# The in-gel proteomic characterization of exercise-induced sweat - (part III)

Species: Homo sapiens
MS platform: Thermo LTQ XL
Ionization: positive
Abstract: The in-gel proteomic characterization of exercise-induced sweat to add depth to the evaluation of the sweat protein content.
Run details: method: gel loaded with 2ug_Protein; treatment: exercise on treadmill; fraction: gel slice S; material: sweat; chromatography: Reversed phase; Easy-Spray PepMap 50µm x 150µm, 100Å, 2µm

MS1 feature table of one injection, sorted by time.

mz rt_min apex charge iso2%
804.611 56.55 8.3e3 - -
1166.597 56.55 5.0e3 - -
391.208 56.67 9.3e3 - -
928.483 56.67 5.8e3 - -
1115.978 56.67 3.8e3 - -
351.215 56.67 3.2e3 - -
367.992 56.70 4.2e3 - -
413.265 56.70 3.0e3 - -
930.650 56.79 6.0e3 - -
927.149 56.79 4.5e3 - -
372.099 56.79 2.4e3 - -
483.933 56.97 7.9e3 - -
1542.833 56.97 4.9e3 - -
1166.723 57.11 7.4e3 - -
1037.087 57.11 4.3e3 - -
1694.013 57.11 3.1e3 - -
973.426 57.11 2.9e3 - -
507.255 57.19 1.3e4 - -
924.813 57.19 4.6e3 - -
432.083 57.19 3.1e3 - -
613.891 57.19 2.5e3 - -
536.952 57.19 2.0e3 - -
430.912 57.25 3.8e3 - -
560.870 57.25 3.8e3 - -
1692.412 57.33 4.3e3 - -
1166.848 57.33 3.3e3 - -
424.895 57.33 3.3e3 - -
376.898 57.33 3.2e3 - -
447.115 57.33 2.6e3 - -
405.916 57.33 2.2e3 - -
358.065 57.33 1.8e3 - -
1538.914 57.41 3.9e3 - -
1113.178 57.47 1.1e4 - -
1113.580 57.47 5.2e3 - -
965.132 57.52 8.3e3 - -
688.952 57.56 1.1e4 - -
925.316 57.56 4.0e3 - -
808.615 57.56 3.3e3 - -
371.162 57.66 1.4e4 - -
467.203 57.66 1.3e4 - -
